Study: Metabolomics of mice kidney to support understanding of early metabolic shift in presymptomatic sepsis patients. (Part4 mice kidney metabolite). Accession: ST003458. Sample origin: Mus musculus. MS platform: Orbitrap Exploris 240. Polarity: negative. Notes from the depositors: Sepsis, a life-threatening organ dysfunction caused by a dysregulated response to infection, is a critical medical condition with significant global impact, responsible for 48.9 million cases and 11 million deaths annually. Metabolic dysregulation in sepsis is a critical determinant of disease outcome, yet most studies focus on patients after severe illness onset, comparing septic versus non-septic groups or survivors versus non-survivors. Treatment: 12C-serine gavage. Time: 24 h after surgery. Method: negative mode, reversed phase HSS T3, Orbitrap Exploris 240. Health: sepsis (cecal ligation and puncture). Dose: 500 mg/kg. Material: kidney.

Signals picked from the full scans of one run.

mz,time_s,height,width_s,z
360.177,331,1.8e5,3,-
288.156,331,1.6e5,5,-
337.128,331,1.6e5,3,-
299.992,331,1.5e5,3,-
400.179,331,1.5e5,3,-
442.173,331,1.3e5,3,-
255.045,331,1.3e5,3,-
188.093,331,1.3e5,3,-
330.167,331,1.2e5,3,-
326.060,331,1.1e5,3,-
512.156,331,1.1e5,3,-
161.046,331,1.1e5,4,-
244.083,331,9.7e4,3,-
187.109,331,8.1e4,3,-
368.194,331,8.0e4,3,-
640.253,332,4.8e5,3,1
129.019,332,3.3e5,3,-
443.161,332,2.8e5,3,-
154.089,332,2.0e5,3,-
447.177,332,1.8e5,3,-
171.116,332,1.8e5,3,-
513.163,332,1.5e5,3,-
405.073,332,1.5e5,3,-
357.214,332,1.5e5,3,-
503.101,332,1.3e5,3,-
125.036,332,1.3e5,3,-
489.166,332,1.3e5,3,-
85.030,332,1.2e5,3,-
455.215,332,1.1e5,3,-
399.083,332,1.1e5,3,-
240.109,332,1.1e5,3,-
331.115,332,1.0e5,3,-
302.080,332,9.2e4,3,-
443.178,332,8.8e4,5,-
300.066,332,8.2e4,3,-
382.011,332,8.0e4,3,-
386.005,333,5.5e5,3,1
310.118,333,2.8e5,3,-
375.977,333,2.7e5,4,-
297.122,333,2.3e5,3,-
261.146,333,1.7e5,3,-
357.226,333,1.4e5,3,-
388.134,333,1.2e5,3,-
365.948,333,1.2e5,3,-
375.139,333,1.2e5,3,-
717.406,333,1.1e5,3,-
377.974,333,9.9e4,3,-
407.193,333,9.8e4,3,-
89.024,333,5.9e5,19,-
505.079,333,3.3e5,2,-
624.152,333,1.3e5,5,-
392.128,333,1.3e5,2,-
427.097,333,1.2e5,2,-
435.111,333,1.2e5,2,-
332.183,333,1.1e5,3,-
312.115,333,8.1e4,3,-
601.197,334,4.7e5,2,1
720.271,334,4.7e5,2,1
274.141,334,4.3e5,4,1
371.266,334,4.2e5,3,-
406.162,334,4.0e5,3,-
530.244,334,3.3e5,3,-
366.131,334,2.9e5,3,-
316.151,334,1.9e5,4,-
453.170,334,1.6e5,3,-
301.152,334,1.6e5,3,-
362.139,334,1.6e5,3,-
348.120,334,1.5e5,2,-
567.253,334,1.5e5,3,-
365.160,334,1.5e5,2,-
472.290,334,9.7e4,3,-
186.077,334,5.8e5,3,-
299.973,334,5.8e5,4,1
479.248,334,5.6e5,3,1
462.257,334,5.4e5,3,1
373.209,334,5.2e5,3,-
289.944,334,4.7e5,4,1
232.931,334,4.4e5,3,1
381.155,334,3.9e5,3,1
583.118,334,3.5e5,3,-
188.941,334,3.4e5,3,1
388.174,334,2.6e5,4,1
318.167,334,2.5e5,3,1
587.006,334,2.4e5,2,-
497.063,334,2.4e5,3,1
345.178,334,2.4e5,3,-
351.143,334,2.4e5,3,-
695.312,334,2.4e5,4,-
157.931,334,2.1e5,3,-
229.937,334,1.9e5,3,-
432.225,334,1.9e5,3,-
213.124,334,1.9e5,7,-
175.942,334,1.9e5,3,-
185.947,334,1.8e5,3,-
143.952,334,1.7e5,3,-
395.170,334,1.6e5,3,-
294.030,334,1.5e5,3,-
318.010,334,1.5e5,4,-
387.224,334,1.5e5,3,-
315.167,334,1.5e5,3,-
459.171,334,1.4e5,3,-
186.934,334,1.4e5,3,-
591.149,334,1.3e5,3,-
585.115,334,1.2e5,2,1
427.079,334,1.2e5,3,-
347.139,334,1.2e5,2,-
117.056,334,1.1e5,5,-
399.114,334,1.1e5,3,-
191.020,334,1.0e5,3,-
488.200,334,1.0e5,2,-
141.936,334,1.0e5,3,-
329.183,334,9.8e4,3,-
189.940,334,9.5e4,3,-
323.010,334,8.8e4,3,-
377.989,334,8.2e4,5,-
244.130,335,6.2e5,3,-
384.078,335,4.7e5,4,1
302.172,335,3.8e5,3,-
418.039,335,2.9e5,4,-
332.146,335,2.7e5,3,-
489.203,335,2.4e5,3,-
304.134,335,2.2e5,2,-
426.072,335,2.0e5,4,-
661.135,335,1.9e5,3,-
346.162,335,1.7e5,3,-
403.183,335,1.2e5,3,-
466.192,335,1.0e5,3,-
420.034,335,9.0e4,3,-
210.026,335,8.6e4,5,-
472.077,335,8.4e4,4,-
630.182,336,5.7e5,3,-
265.004,336,3.7e5,5,-
495.232,336,3.6e5,3,-
501.079,336,3.2e5,3,-
467.933,336,3.2e5,5,1
408.177,336,3.0e5,3,-
676.188,336,3.0e5,3,-
361.105,336,2.8e5,3,-
542.061,336,2.6e5,3,1
302.136,336,2.4e5,3,-
393.102,336,1.7e5,3,-
496.055,336,1.5e5,3,-
359.194,336,1.5e5,3,-
503.076,336,1.2e5,3,-
254.976,336,1.0e5,5,-
337.009,336,8.9e4,3,-
388.040,336,8.7e4,3,-
485.310,336,5.9e5,3,1
531.315,336,5.9e5,3,1
392.035,336,3.2e5,3,1
544.293,336,2.8e5,2,-
382.006,336,1.9e5,2,1
466.242,336,1.3e5,3,-
606.306,336,1.1e5,3,2
312.951,336,9.9e4,5,-
471.294,336,8.8e4,3,-
354.999,336,8.3e4,4,-
530.208,337,4.3e5,3,-
400.170,337,2.8e5,3,-
468.187,337,2.4e5,3,-
479.211,337,2.4e5,3,-
416.215,337,1.8e5,3,-
540.315,337,1.6e5,3,-
298.965,337,1.2e5,4,-
432.210,337,1.1e5,3,-
322.154,337,1.0e5,3,-
258.146,338,5.9e5,5,1
316.151,338,3.0e5,4,1
162.839,338,2.8e5,11,-
137.899,338,1.7e5,5,-
304.097,338,1.5e5,3,-
604.287,338,1.4e5,3,-
407.230,338,1.2e5,4,-
522.258,338,1.1e5,5,-
682.304,338,1.1e5,2,-
631.306,338,1.0e5,3,-
629.777,338,9.0e4,3,-
206.973,338,5.0e5,11,-
135.902,338,4.7e5,11,-
178.978,338,4.5e5,11,1
346.047,338,2.8e5,3,-
336.018,338,1.8e5,3,-
125.873,338,1.8e5,5,-
765.917,338,1.6e5,3,2
127.870,338,1.4e5,5,-
170.871,338,1.2e5,11,-
229.874,338,1.2e5,11,-
324.133,338,1.1e5,3,-
346.209,338,9.7e4,3,-
172.868,338,8.3e4,11,-
354.144,339,5.5e5,3,1
432.160,339,5.1e5,3,1
332.183,339,4.2e5,3,-
686.348,339,4.2e5,3,1
288.157,339,2.8e5,3,1
160.842,339,2.7e5,11,-
402.149,339,1.4e5,3,-
381.163,339,1.4e5,2,-
318.167,339,1.0e5,3,-
442.032,339,1.0e5,3,-
